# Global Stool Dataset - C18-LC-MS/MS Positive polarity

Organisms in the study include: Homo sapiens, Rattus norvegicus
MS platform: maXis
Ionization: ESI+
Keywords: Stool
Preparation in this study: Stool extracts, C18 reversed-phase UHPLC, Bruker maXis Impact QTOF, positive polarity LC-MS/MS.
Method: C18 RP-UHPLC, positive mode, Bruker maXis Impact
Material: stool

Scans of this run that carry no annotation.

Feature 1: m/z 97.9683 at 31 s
BEGIN PEAKS
mz = 70.608 rel = 100
mz = 54.188 rel = 77
END PEAKS

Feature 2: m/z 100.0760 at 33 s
BEGIN PEAKS
mz = 100.076 rel = 100
mz = 50.319 rel = 7
mz = 64.296 rel = 5
END PEAKS

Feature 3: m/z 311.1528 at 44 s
BEGIN PEAKS
mz = 123.078 rel = 100
mz = 144.047 rel = 71
mz = 238.100 rel = 48
mz = 136.076 rel = 36
mz = 122.072 rel = 33
mz = 213.121 rel = 31
mz = 124.085 rel = 30
mz = 120.079 rel = 26
mz = 205.120 rel = 26
mz = 175.112 rel = 19
mz = 182.050 rel = 18
mz = 174.099 rel = 17
mz = 239.103 rel = 16
mz = 215.139 rel = 16
mz = 204.106 rel = 15
mz = 103.052 rel = 14
mz = 174.060 rel = 14
mz = 115.025 rel = 12
mz = 130.064 rel = 12
mz = 195.122 rel = 12
mz = 221.092 rel = 12
mz = 248.128 rel = 11
END PEAKS

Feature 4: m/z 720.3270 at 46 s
BEGIN PEAKS
mz = 262.128 rel = 100
mz = 244.118 rel = 20
mz = 143.070 rel = 15
mz = 216.122 rel = 14
mz = 234.132 rel = 10
mz = 263.131 rel = 9
mz = 482.222 rel = 9
mz = 130.086 rel = 8
mz = 196.097 rel = 8
mz = 203.091 rel = 8
mz = 424.182 rel = 8
mz = 185.082 rel = 7
mz = 553.261 rel = 7
mz = 280.135 rel = 7
mz = 264.134 rel = 6
mz = 702.307 rel = 5
mz = 118.087 rel = 5
mz = 97.031 rel = 4
mz = 171.079 rel = 3
mz = 381.181 rel = 3
mz = 221.094 rel = 3
mz = 198.111 rel = 3
END PEAKS

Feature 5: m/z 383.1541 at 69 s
BEGIN PEAKS
mz = 120.080 rel = 100
mz = 136.073 rel = 41
mz = 235.108 rel = 38
mz = 156.077 rel = 36
mz = 132.080 rel = 35
mz = 166.088 rel = 34
mz = 263.106 rel = 22
mz = 198.090 rel = 20
mz = 246.078 rel = 20
mz = 118.066 rel = 20
mz = 110.067 rel = 19
mz = 167.069 rel = 19
mz = 130.087 rel = 19
mz = 189.108 rel = 19
mz = 183.149 rel = 18
mz = 209.090 rel = 18
mz = 237.122 rel = 18
mz = 302.129 rel = 18
mz = 368.178 rel = 18
mz = 218.120 rel = 18
mz = 165.052 rel = 17
mz = 260.141 rel = 17
END PEAKS

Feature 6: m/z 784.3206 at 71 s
BEGIN PEAKS
mz = 326.122 rel = 100
mz = 308.114 rel = 27
mz = 327.126 rel = 19
mz = 143.071 rel = 19
mz = 97.027 rel = 13
mz = 203.091 rel = 13
mz = 270.062 rel = 12
mz = 280.115 rel = 11
mz = 182.081 rel = 9
mz = 260.095 rel = 8
mz = 194.080 rel = 7
mz = 546.229 rel = 7
mz = 216.125 rel = 6
mz = 309.115 rel = 6
mz = 184.059 rel = 6
mz = 344.139 rel = 6
mz = 290.102 rel = 6
mz = 328.124 rel = 6
mz = 766.308 rel = 6
mz = 223.103 rel = 6
mz = 488.172 rel = 5
mz = 165.054 rel = 5
END PEAKS

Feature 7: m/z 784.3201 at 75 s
BEGIN PEAKS
mz = 326.123 rel = 100
mz = 308.112 rel = 22
mz = 327.125 rel = 21
mz = 143.069 rel = 15
mz = 260.092 rel = 12
mz = 488.177 rel = 12
mz = 280.116 rel = 12
mz = 309.117 rel = 12
mz = 97.032 rel = 10
mz = 194.082 rel = 9
mz = 326.166 rel = 8
mz = 344.136 rel = 8
mz = 182.080 rel = 8
mz = 547.226 rel = 8
mz = 144.077 rel = 8
mz = 203.090 rel = 8
mz = 546.214 rel = 7
mz = 298.128 rel = 7
mz = 185.080 rel = 7
mz = 270.064 rel = 6
mz = 204.100 rel = 6
mz = 162.073 rel = 6
END PEAKS

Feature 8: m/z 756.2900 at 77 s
BEGIN PEAKS
mz = 298.091 rel = 100
mz = 299.094 rel = 17
mz = 143.072 rel = 16
mz = 280.080 rel = 16
mz = 262.070 rel = 12
mz = 316.105 rel = 11
mz = 300.094 rel = 10
mz = 166.051 rel = 8
mz = 97.027 rel = 8
mz = 518.182 rel = 8
mz = 185.079 rel = 8
mz = 154.048 rel = 7
mz = 203.090 rel = 7
mz = 289.109 rel = 6
mz = 227.105 rel = 6
mz = 204.089 rel = 5
mz = 262.097 rel = 5
mz = 145.047 rel = 5
mz = 130.086 rel = 5
mz = 220.058 rel = 5
mz = 138.057 rel = 5
mz = 324.210 rel = 5
END PEAKS

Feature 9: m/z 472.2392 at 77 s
BEGIN PEAKS
mz = 345.130 rel = 100
mz = 327.119 rel = 93
mz = 229.116 rel = 33
mz = 228.135 rel = 31
mz = 337.148 rel = 27
mz = 346.131 rel = 26
mz = 284.115 rel = 24
mz = 183.113 rel = 23
mz = 259.121 rel = 23
mz = 209.091 rel = 22
mz = 328.121 rel = 21
mz = 223.068 rel = 16
mz = 302.120 rel = 16
mz = 246.139 rel = 16
mz = 181.097 rel = 15
mz = 199.108 rel = 15
mz = 213.120 rel = 15
mz = 229.156 rel = 14
mz = 141.102 rel = 13
mz = 195.079 rel = 13
mz = 211.109 rel = 13
mz = 198.126 rel = 12
END PEAKS

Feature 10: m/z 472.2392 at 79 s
BEGIN PEAKS
mz = 345.129 rel = 100
mz = 327.120 rel = 77
mz = 181.097 rel = 41
mz = 209.090 rel = 27
mz = 337.151 rel = 26
mz = 223.071 rel = 26
mz = 195.077 rel = 26
mz = 229.120 rel = 24
mz = 284.116 rel = 20
mz = 228.134 rel = 20
mz = 216.120 rel = 20
mz = 346.130 rel = 19
mz = 130.085 rel = 18
mz = 226.116 rel = 17
mz = 183.112 rel = 16
mz = 136.075 rel = 15
mz = 259.120 rel = 13
mz = 207.098 rel = 13
mz = 211.106 rel = 12
mz = 302.125 rel = 12
mz = 171.074 rel = 12
mz = 252.099 rel = 12
END PEAKS

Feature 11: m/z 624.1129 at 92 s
BEGIN PEAKS
mz = 622.029 rel = 100
mz = 540.006 rel = 14
mz = 558.016 rel = 7
mz = 477.987 rel = 7
mz = 393.969 rel = 4
mz = 475.993 rel = 3
mz = 385.072 rel = 3
mz = 447.070 rel = 3
mz = 455.988 rel = 3
mz = 415.970 rel = 3
mz = 541.005 rel = 2
mz = 403.077 rel = 2
mz = 326.123 rel = 2
mz = 367.057 rel = 2
END PEAKS

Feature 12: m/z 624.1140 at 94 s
BEGIN PEAKS
mz = 622.029 rel = 100
mz = 540.006 rel = 16
mz = 477.990 rel = 6
mz = 385.068 rel = 5
mz = 558.019 rel = 5
mz = 475.993 rel = 4
mz = 393.969 rel = 4
mz = 208.028 rel = 3
mz = 415.975 rel = 3
mz = 331.956 rel = 3
mz = 413.977 rel = 3
mz = 455.984 rel = 2
mz = 326.125 rel = 2
mz = 447.067 rel = 2
mz = 541.008 rel = 2
mz = 270.027 rel = 2
END PEAKS
